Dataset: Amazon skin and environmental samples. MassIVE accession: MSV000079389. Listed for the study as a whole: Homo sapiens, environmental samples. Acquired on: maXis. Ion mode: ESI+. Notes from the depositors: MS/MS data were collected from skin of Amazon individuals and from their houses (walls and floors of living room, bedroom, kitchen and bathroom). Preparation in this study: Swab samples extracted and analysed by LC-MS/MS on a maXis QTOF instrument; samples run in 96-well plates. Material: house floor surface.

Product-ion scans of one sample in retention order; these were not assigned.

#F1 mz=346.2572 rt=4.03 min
+++ (40-100%)	293.211, 311.222
++ (10-40%)	99.082, 107.082, 109.099, 125.096, 127.111, 135.084, 141.092, 153.088, 153.125, 155.105, 165.103, 171.104, 171.124, 172.132, 173.109, 249.185, 275.201, 282.198, 294.213, 309.204

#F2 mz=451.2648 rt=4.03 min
+++ (40-100%)	449.249, 451.265
++ (10-40%)	131.082, 141.089, 171.100, 181.056, 183.103, 189.113, 215.241, 227.126, 228.128, 235.128, 243.114, 249.139, 258.172, 299.092, 335.182, 393.226, 414.215, 431.228, 435.243, 435.261

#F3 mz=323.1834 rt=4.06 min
+++ (40-100%)	287.166, 305.176, 321.167, 323.183
++ (10-40%)	113.063, 125.098, 137.097, 147.113, 149.095, 155.107, 161.092, 195.122, 219.123, 226.085, 233.210, 236.127, 256.839, 269.131, 304.193, 306.176, 307.187, 309.170

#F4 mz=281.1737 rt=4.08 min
+++ (40-100%)	119.088, 127.112, 133.103, 135.081, 139.114, 149.026, 151.115, 155.109, 177.091, 177.133, 195.107, 211.041, 245.159, 245.182, 247.141, 263.164, 270.129, 279.145
++ (10-40%)	109.126, 150.025, 176.172, 184.091

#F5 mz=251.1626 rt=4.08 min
+++ (40-100%)	251.162
++ (10-40%)	95.051, 111.083, 123.076, 135.117, 142.176, 147.073, 162.056, 167.104, 177.086, 187.114, 189.164, 195.112, 203.089, 206.154, 207.083, 207.132, 217.153, 231.098, 233.153, 234.149, 235.165

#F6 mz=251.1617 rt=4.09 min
+++ (40-100%)	251.161
++ (10-40%)	105.069, 125.062, 133.104, 153.088, 175.106, 191.144, 235.163
+ (0-10%)	95.084, 127.073, 127.111, 135.111, 137.095, 157.101, 159.094, 172.098, 193.059, 211.053, 217.153, 222.120, 227.043, 233.153

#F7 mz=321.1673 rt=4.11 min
+++ (40-100%)	99.083, 287.199, 321.167
++ (10-40%)	93.034, 96.052, 107.049, 109.064, 119.059, 137.058, 163.105, 163.152, 185.082, 196.115, 197.049, 197.127, 241.102, 249.110, 257.157, 275.160, 303.201, 319.182, 319.217

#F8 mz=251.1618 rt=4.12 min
+++ (40-100%)	251.162
+ (0-10%)	82.066, 93.070, 110.066, 115.074, 119.079, 121.074, 125.060, 125.095, 127.114, 138.128, 149.098, 149.124, 151.110, 163.108, 196.120, 202.104, 233.094, 233.148, 234.156, 235.139, 249.189

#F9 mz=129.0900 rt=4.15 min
+++ (40-100%)	129.089
++ (10-40%)	111.080
+ (0-10%)	83.078, 111.041, 118.003

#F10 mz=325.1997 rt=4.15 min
+++ (40-100%)	93.069, 95.049, 99.045, 125.091, 155.106, 167.109, 179.109, 271.167, 285.274, 289.180, 291.191, 307.189, 309.166, 309.200, 325.196
++ (10-40%)	95.085, 105.065, 107.086, 194.088, 278.166, 306.168, 323.174

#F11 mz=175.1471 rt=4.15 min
+++ (40-100%)	175.150
++ (10-40%)	90.020, 91.055, 97.064, 98.973, 106.997, 108.038, 113.965, 119.083, 126.040, 130.117, 133.101, 139.074, 139.116, 143.048, 143.068, 146.107, 147.077, 153.191, 156.009, 161.058, 161.131

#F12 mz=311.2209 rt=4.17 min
+++ (40-100%)	93.069, 107.084, 123.077, 133.100, 135.117, 151.113, 156.104, 177.090, 193.158, 209.119, 275.196, 292.199, 293.211, 294.216, 294.241, 295.188, 309.206, 311.217
++ (10-40%)	159.112, 167.112, 181.124, 277.180

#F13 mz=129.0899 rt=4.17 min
+++ (40-100%)	129.091
+ (0-10%)	81.032, 83.083, 88.020, 101.962, 107.046, 111.040, 111.084, 111.970

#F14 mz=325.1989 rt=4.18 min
+++ (40-100%)	99.042, 107.081, 125.096, 131.086, 155.108, 163.108, 167.109, 223.129, 231.137, 241.139, 247.128, 285.271, 289.186, 291.192, 307.187, 323.174, 325.197
++ (10-40%)	137.093, 179.104, 181.120, 256.825, 263.202

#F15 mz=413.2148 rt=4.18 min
+++ (40-100%)	413.215
++ (10-40%)	109.066, 109.101, 125.095, 131.080, 143.103, 163.075, 171.121, 197.074, 232.127, 261.173, 280.204, 299.156, 377.231, 393.271, 394.268, 396.245, 411.168
+ (0-10%)	149.092, 239.127, 265.166, 379.233

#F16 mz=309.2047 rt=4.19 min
+++ (40-100%)	107.082, 109.062, 125.058, 133.094, 137.096, 147.114, 151.091, 151.114, 153.091, 155.104, 161.061, 165.129, 189.129, 207.064, 209.153, 255.104, 275.198, 290.171, 291.166, 291.192, 307.154, 307.184

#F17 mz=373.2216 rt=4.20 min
+++ (40-100%)	97.067, 109.066, 121.097, 171.012, 179.070, 185.115, 189.100, 207.031, 211.058, 291.197, 310.201, 315.160, 337.195, 353.228, 354.234, 356.172, 356.219, 357.199, 363.218, 371.189, 371.258, 373.220

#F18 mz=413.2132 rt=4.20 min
+++ (40-100%)	413.213
++ (10-40%)	125.094, 137.096, 139.076, 155.102, 183.101, 191.142, 207.134, 223.135, 229.147, 239.167, 241.103, 245.137, 284.175, 359.220, 377.233, 377.258, 396.247, 397.232, 411.161, 411.195, 411.239

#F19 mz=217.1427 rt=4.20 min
+++ (40-100%)	217.139
++ (10-40%)	83.080, 85.063, 107.086, 112.078, 113.059, 121.149, 135.115, 136.119, 137.095, 145.102, 153.130, 153.154, 155.105, 157.100, 171.137, 173.081, 183.097, 185.074, 199.071, 199.131, 199.167

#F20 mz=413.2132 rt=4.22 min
+++ (40-100%)	413.211
++ (10-40%)	97.065, 101.059, 109.096, 125.095, 141.092, 165.088, 169.125, 187.094, 197.110, 209.112, 211.131, 221.153, 245.127, 249.140, 277.157, 283.300, 311.217, 377.265, 397.217, 411.166, 411.205

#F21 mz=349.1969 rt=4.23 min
+++ (40-100%)	349.196
++ (10-40%)	273.173, 333.208, 347.181
+ (0-10%)	96.090, 101.063, 145.094, 151.118, 153.088, 183.104, 197.129, 202.109, 225.150, 233.120, 276.165, 293.178, 329.200, 331.190, 332.183, 333.167, 340.132, 347.138

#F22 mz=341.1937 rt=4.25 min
+++ (40-100%)	107.086, 109.062, 109.097, 111.079, 113.094, 121.103, 123.077, 135.078, 141.091, 151.079, 171.100, 183.103, 189.083, 195.094, 202.106, 213.166, 235.129, 268.127, 289.172, 307.206, 339.178, 341.193

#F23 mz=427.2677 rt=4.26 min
+++ (40-100%)	109.064, 117.093, 143.108, 155.105, 393.228, 407.229, 409.233, 425.247, 427.264
++ (10-40%)	83.049, 99.040, 123.041, 125.096, 131.083, 137.094, 159.119, 167.107, 189.135, 208.140, 373.245, 375.251, 425.204

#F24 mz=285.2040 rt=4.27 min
+++ (40-100%)	285.202
++ (10-40%)	107.084, 111.081, 113.094, 121.100, 138.098, 173.054, 186.057, 189.107, 198.794, 204.144, 205.171, 211.096, 214.149, 215.184, 221.146, 222.082, 249.185, 250.238, 251.198, 266.179, 267.200

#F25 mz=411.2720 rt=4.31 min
+++ (40-100%)	125.096, 127.112, 143.104, 149.132, 183.102, 209.151, 311.226, 393.226, 393.263, 409.254, 411.267
++ (10-40%)	109.101, 131.084, 135.091, 147.081, 206.132, 211.136, 221.116, 251.120, 333.123, 375.252, 409.302

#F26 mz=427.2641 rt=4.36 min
+++ (40-100%)	99.043, 117.092, 123.041, 123.082, 127.111, 143.103, 175.112, 175.131, 183.137, 193.124, 227.168, 259.118, 265.114, 275.128, 377.268, 391.269, 393.221, 393.267, 395.280, 409.275, 425.221, 425.255

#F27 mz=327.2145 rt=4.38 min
+++ (40-100%)	327.214
++ (10-40%)	81.069, 95.084, 109.099, 121.100, 127.073, 145.104, 153.089, 155.106, 157.123, 167.105, 177.126, 193.121, 197.119, 205.121, 214.154, 223.128, 257.160, 291.190, 309.202, 310.206, 325.205

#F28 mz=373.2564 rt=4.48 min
+++ (40-100%)	373.255
++ (10-40%)	99.043, 371.138, 371.239
+ (0-10%)	95.087, 123.080, 148.083, 150.133, 151.075, 159.114, 169.089, 177.060, 177.086, 179.108, 183.097, 186.149, 190.981, 276.141, 331.154, 339.244, 340.220, 353.194

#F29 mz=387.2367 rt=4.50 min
+++ (40-100%)	101.056, 119.080, 123.115, 137.096, 143.108, 151.114, 179.103, 184.131, 187.106, 193.163, 270.175, 349.235, 351.207, 352.250, 367.246, 368.241, 369.211, 371.205, 385.173, 385.214, 385.284
++ (10-40%)	353.220

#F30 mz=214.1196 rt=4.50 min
+++ (40-100%)	195.138, 214.118
++ (10-40%)	83.047, 91.051, 95.084, 97.069, 101.024, 109.101, 113.055, 115.074, 122.105, 125.095, 137.095, 143.110, 146.040, 149.133, 153.094, 155.113, 177.127, 194.063, 195.094, 197.125

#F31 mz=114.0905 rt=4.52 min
+++ (40-100%)	114.091
+ (0-10%)	94.044, 97.028

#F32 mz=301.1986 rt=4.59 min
+++ (40-100%)	301.198
++ (10-40%)	95.085, 131.087, 181.096, 182.125, 265.182, 299.168
+ (0-10%)	93.069, 99.078, 126.087, 139.075, 147.116, 167.104, 167.142, 193.111, 217.100, 222.138, 230.114, 243.128, 245.104, 261.151, 299.237

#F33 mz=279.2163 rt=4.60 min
+++ (40-100%)	149.022
++ (10-40%)	85.103, 99.080, 109.109, 127.078, 129.125, 133.063, 133.083, 147.114, 155.072, 167.076, 171.119, 178.165, 195.126, 198.094, 205.083, 220.136, 221.153, 234.159, 249.051, 261.183, 279.218

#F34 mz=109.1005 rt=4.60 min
+++ (40-100%)	109.101
++ (10-40%)	94.076
+ (0-10%)	99.026, 99.058

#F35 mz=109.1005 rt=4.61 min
+++ (40-100%)	109.100
++ (10-40%)	87.005, 98.016

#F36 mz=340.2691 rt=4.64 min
+++ (40-100%)	107.084, 141.088, 153.088, 167.110, 173.155, 323.239, 324.249
++ (10-40%)	105.074, 133.106, 134.074, 135.081, 137.097, 163.070, 163.111, 197.132, 217.118, 284.125, 287.162, 293.218, 322.177, 338.169, 338.209

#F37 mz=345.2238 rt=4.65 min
+++ (40-100%)	345.225
++ (10-40%)	311.223
+ (0-10%)	111.047, 119.091, 151.113, 155.105, 167.106, 170.059, 183.108, 185.145, 187.156, 193.121, 208.130, 209.116, 211.129, 226.145, 291.192, 309.200, 311.197, 312.224, 326.197, 343.241

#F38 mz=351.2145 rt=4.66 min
+++ (40-100%)	351.213
++ (10-40%)	149.097, 149.131, 177.121, 195.120, 206.160, 211.138, 320.223, 332.192, 333.196, 349.196
+ (0-10%)	95.086, 97.103, 125.093, 151.095, 155.142, 199.069, 271.206, 275.172, 277.230, 293.178, 324.660

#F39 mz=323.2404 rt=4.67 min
+++ (40-100%)	89.059, 108.090, 133.082, 134.047, 135.076, 139.110, 154.122, 155.143, 165.085, 171.098, 219.094, 247.172, 286.184, 287.165, 295.206, 305.210, 306.200, 306.224, 307.189, 307.229, 321.175, 321.204

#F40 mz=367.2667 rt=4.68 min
+++ (40-100%)	85.102, 89.059, 107.086, 127.075, 129.128, 133.085, 155.102, 177.111, 203.107, 211.132, 223.128, 283.174, 349.243, 350.214, 365.188, 365.238, 367.266
++ (10-40%)	106.074, 139.075, 225.147, 263.163, 309.198

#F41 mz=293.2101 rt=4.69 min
+++ (40-100%)	95.083, 109.061, 125.099, 127.112, 151.109, 153.092, 275.199, 277.217, 293.209
++ (10-40%)	107.083, 125.061, 135.116, 147.116, 155.109, 185.107, 189.165, 193.156, 208.137, 217.119, 241.112, 257.208, 274.188

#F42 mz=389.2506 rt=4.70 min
+++ (40-100%)	389.251
+ (0-10%)	151.080, 151.110, 153.105, 155.067, 171.098, 209.151, 211.126, 215.122, 229.140, 231.144, 247.097, 261.138, 307.226, 330.085, 335.237, 353.235, 362.219, 367.292, 373.275, 387.230, 387.272

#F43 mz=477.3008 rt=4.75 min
+++ (40-100%)	477.301
++ (10-40%)	475.263
+ (0-10%)	97.104, 119.083, 123.042, 149.093, 167.106, 193.120, 227.127, 228.162, 291.168, 296.255, 321.169, 327.239, 335.178, 399.245, 441.317, 457.231, 457.284, 459.317, 461.324, 474.318

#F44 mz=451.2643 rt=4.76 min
+++ (40-100%)	449.250, 451.259
++ (10-40%)	139.074, 155.077, 193.113, 239.164, 249.152, 251.124, 259.159, 265.140, 301.179, 310.230, 330.316, 433.248
+ (0-10%)	81.069, 95.087, 215.127, 220.142, 258.123, 277.209, 279.164, 393.156

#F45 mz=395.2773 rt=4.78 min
+++ (40-100%)	99.043, 127.110, 145.102, 151.111, 155.106, 159.112, 177.122, 183.132, 193.161, 201.124, 210.155, 221.147, 225.120, 239.153, 295.221, 359.258, 377.222, 377.270, 378.263, 393.225, 393.261, 395.275

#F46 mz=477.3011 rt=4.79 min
+++ (40-100%)	477.302
++ (10-40%)	475.270
+ (0-10%)	101.056, 109.069, 111.082, 120.068, 125.093, 147.117, 158.075, 159.103, 183.100, 195.130, 217.155, 219.135, 230.120, 235.086, 417.214, 441.313, 443.321, 457.244, 475.222, 475.347

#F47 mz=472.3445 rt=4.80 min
+++ (40-100%)	101.062, 111.045, 125.096, 135.112, 167.103, 171.100, 191.112, 283.145, 285.125, 301.217, 419.268, 453.227, 455.219, 455.272, 455.317, 469.238, 470.246, 470.319, 472.340
++ (10-40%)	133.081, 145.122, 440.248

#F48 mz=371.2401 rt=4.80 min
+++ (40-100%)	229.147, 371.243
++ (10-40%)	99.042, 109.061, 121.066, 123.049, 125.098, 133.101, 155.107, 163.078, 178.164, 189.098, 192.068, 197.131, 199.126, 238.135, 335.214, 335.240, 351.183, 353.275, 354.224, 369.176

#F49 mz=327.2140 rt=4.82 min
+++ (40-100%)	293.208, 311.219, 327.217
++ (10-40%)	109.100, 110.104, 121.064, 123.080, 125.097, 133.100, 159.120, 161.131, 167.104, 175.109, 177.089, 182.106, 211.133, 275.205, 285.277, 291.199, 291.241, 309.238, 310.200

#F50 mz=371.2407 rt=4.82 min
+++ (40-100%)	371.242
++ (10-40%)	83.089, 109.065, 109.101, 125.093, 155.104, 165.097, 168.110, 181.129, 183.101, 199.130, 215.149, 262.116, 293.215, 339.220, 351.246, 353.201, 353.235, 354.195, 354.232, 369.188, 369.231

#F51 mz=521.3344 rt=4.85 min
+++ (40-100%)	519.319, 521.336
++ (10-40%)	99.042, 121.102, 123.080, 125.095, 135.080, 143.106, 189.126, 227.126, 333.164, 339.211, 501.296, 502.281, 503.309, 518.300
+ (0-10%)	107.088, 322.190, 329.174, 335.213, 463.196, 487.342

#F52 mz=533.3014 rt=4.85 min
+++ (40-100%)	143.104, 157.086, 177.125, 213.108, 231.123, 245.143, 319.156, 373.219, 387.234, 415.226, 419.240, 497.282, 515.286, 517.313, 531.297, 531.352
++ (10-40%)	171.103, 249.142, 251.160, 272.194, 335.184, 518.306

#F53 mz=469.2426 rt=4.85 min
+++ (40-100%)	469.237
++ (10-40%)	97.101, 135.076, 143.104, 145.122, 147.114, 151.106, 163.120, 245.119, 257.151, 267.154, 287.126, 357.250, 381.214, 409.199, 417.308, 449.288, 450.307, 451.283, 467.251, 467.274, 467.291

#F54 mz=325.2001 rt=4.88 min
+++ (40-100%)	107.087, 109.067, 109.104, 123.077, 123.115, 139.074, 143.110, 147.078, 153.091, 154.122, 173.081, 191.106, 194.113, 249.136, 279.181, 285.287, 289.178, 291.198, 305.216, 307.152, 307.202, 308.193

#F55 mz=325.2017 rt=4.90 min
+++ (40-100%)	107.088, 109.100, 111.078, 141.087, 153.093, 154.125, 167.114, 193.119, 195.105, 209.119, 223.128, 291.193, 307.192, 325.197
++ (10-40%)	117.072, 139.111, 161.132, 207.138, 247.173, 265.196, 271.165, 279.194

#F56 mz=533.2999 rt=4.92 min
+++ (40-100%)	533.308
++ (10-40%)	157.088, 167.101, 171.100, 184.073, 189.112, 227.129, 251.123, 333.158, 335.178, 345.175, 373.172, 385.250, 387.234, 391.231, 417.221, 419.245, 435.270, 450.248, 477.283, 515.305, 531.283

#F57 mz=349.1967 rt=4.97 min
+++ (40-100%)	349.195
++ (10-40%)	107.082, 133.079, 133.095, 135.112, 145.100, 155.101, 157.124, 198.088, 211.130, 235.056, 236.094, 245.194, 253.222, 319.128, 327.744, 329.221, 333.233, 335.282, 342.222, 347.175, 347.207

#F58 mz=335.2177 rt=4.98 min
+++ (40-100%)	335.219
+ (0-10%)	85.026, 89.058, 93.071, 94.069, 105.071, 125.096, 135.081, 152.113, 155.106, 187.152, 193.097, 199.136, 211.093, 237.118, 276.205, 305.198, 316.223, 317.208, 318.201, 319.234, 333.197

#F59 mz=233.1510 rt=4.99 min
+++ (40-100%)	233.151
++ (10-40%)	97.062, 123.043, 131.080, 133.063, 133.098, 135.059, 136.112, 159.066, 166.070, 169.083, 172.097, 175.108, 189.110, 205.083, 206.126, 209.088, 213.170, 214.117, 215.168, 216.094, 223.090

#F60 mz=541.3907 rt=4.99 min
+++ (40-100%)	101.093, 117.090, 157.089, 175.134, 233.172, 505.359, 507.360, 539.222, 539.261, 541.394
++ (10-40%)	118.098, 217.155, 245.124, 279.191, 280.200, 329.179, 335.221, 367.260, 377.705, 489.348, 523.309, 539.331
